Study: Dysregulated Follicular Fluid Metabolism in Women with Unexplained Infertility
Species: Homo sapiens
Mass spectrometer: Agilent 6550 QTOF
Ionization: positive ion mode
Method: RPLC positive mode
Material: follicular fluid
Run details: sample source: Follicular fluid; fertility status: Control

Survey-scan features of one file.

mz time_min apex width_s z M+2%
218.153 5.67 5.6e4 18 - -
219.173 5.67 3.6e4 18 1 -
165.126 5.67 2.2e4 21 1 -
311.185 5.67 2.2e4 21 1 -
312.214 5.67 1.9e4 24 - -
585.371 5.72 8.9e4 14 1 -
377.212 5.72 2.8e4 14 1 -
355.230 5.72 2.1e4 14 - -
293.189 5.72 1.9e4 14 - -
416.283 5.72 1.8e4 14 - -
181.121 5.72 1.7e4 28 1 -
314.231 5.78 8.0e5 17 1 -
162.127 5.78 4.6e4 13 - -
180.138 5.78 4.0e4 13 - -
302.230 5.78 3.1e4 13 - -
122.096 5.84 6.0e4 17 - -
613.347 5.84 3.7e4 21 1 34
561.470 5.84 2.4e4 17 1 -
391.228 5.84 2.1e4 17 - -
179.142 5.84 2.1e4 20 - -
661.464 5.84 1.6e4 17 1 -
158.153 5.89 4.5e5 17 1 -
294.158 5.89 1.1e5 17 1 -
430.241 5.89 4.7e4 14 1 -
376.260 5.95 1.2e7 34 1 4
421.315 5.95 4.5e6 34 1 3
751.508 5.95 1.1e6 20 1 10
393.284 5.95 9.5e5 27 1 3
773.490 5.95 4.3e5 20 1 10
407.299 5.95 1.8e5 27 1 3
768.534 5.95 6.1e4 20 1 11
582.855 5.95 3.1e4 20 2 -
395.231 5.95 2.1e4 27 2 -
414.213 5.95 1.8e4 27 - -
436.332 5.95 1.7e4 40 1 -
398.240 6.01 7.6e5 30 1 3
432.277 6.01 8.2e4 14 - -
437.233 6.01 8.0e4 14 1 -
415.251 6.01 7.9e4 14 - -
367.267 6.01 7.8e4 14 1 -
389.248 6.01 6.6e4 14 1 -
292.200 6.01 4.5e4 30 1 -
491.254 6.01 3.0e4 23 1 -
279.092 6.13 2.3e5 20 1 -
435.330 6.13 6.1e4 37 - -
316.247 6.18 3.9e5 23 1 2
453.341 6.18 1.8e5 13 1 -
475.322 6.18 1.3e5 13 - -
599.386 6.18 5.0e4 16 1 -
498.397 6.18 1.8e4 13 - -
347.219 6.23 3.5e4 37 1 -
228.231 6.23 2.4e4 16 1 -
295.203 6.23 2.0e4 30 - -
300.197 6.23 1.6e4 20 2 -
331.225 6.29 3.3e6 26 1 -
333.238 6.29 1.5e5 23 1 2
353.206 6.29 8.4e4 26 1 -
459.277 6.29 7.3e4 13 - -
313.214 6.29 6.7e4 55 - -
481.259 6.29 5.7e4 13 1 -
410.217 6.29 4.0e4 26 1 32
340.247 6.29 2.4e4 30 1 -
661.443 6.29 2.3e4 20 1 17
289.214 6.40 7.2e4 23 1 -
384.770 6.40 2.3e4 20 2 -
437.190 6.45 4.3e4 36 1 5
425.308 6.45 3.1e4 20 1 -
447.290 6.45 1.9e4 20 1 -
460.267 6.50 1.0e6 26 1 4
274.273 6.50 4.5e5 29 1 1
415.210 6.50 4.4e5 26 1 4
119.085 6.50 1.2e5 36 1 -
235.168 6.50 6.6e4 32 1 -
520.329 6.50 6.5e4 13 1 -
503.303 6.50 5.6e4 13 - -
392.252 6.50 4.7e4 29 - -
446.251 6.50 4.4e4 29 1 -
525.285 6.50 4.0e4 13 - -
326.083 6.50 3.4e4 19 1 30
207.173 6.50 2.3e4 32 1 -
437.309 6.50 1.9e4 29 1 -
342.262 6.57 1.2e5 33 1 -
566.424 6.57 6.2e4 13 1 -
399.323 6.57 2.9e4 26 1 -
286.142 6.61 1.9e5 26 1 2
432.241 6.61 1.1e5 42 1 -
387.190 6.61 9.2e4 29 1 3
329.209 6.61 5.9e4 26 1 -
588.406 6.61 4.3e4 13 1 -
448.230 6.61 1.6e4 50 - -
249.183 6.66 3.2e4 31 1 -
311.199 6.66 2.4e4 29 - -
547.329 6.72 2.6e4 10 - -
564.355 6.77 3.9e4 13 1 -
569.310 6.77 2.1e4 13 - -
272.257 6.83 1.9e4 34 1 -
381.260 6.88 7.0e5 31 1 3
404.335 6.88 4.9e5 31 1 3
376.301 6.88 4.6e5 20 - -
191.178 6.88 1.5e5 38 1 1
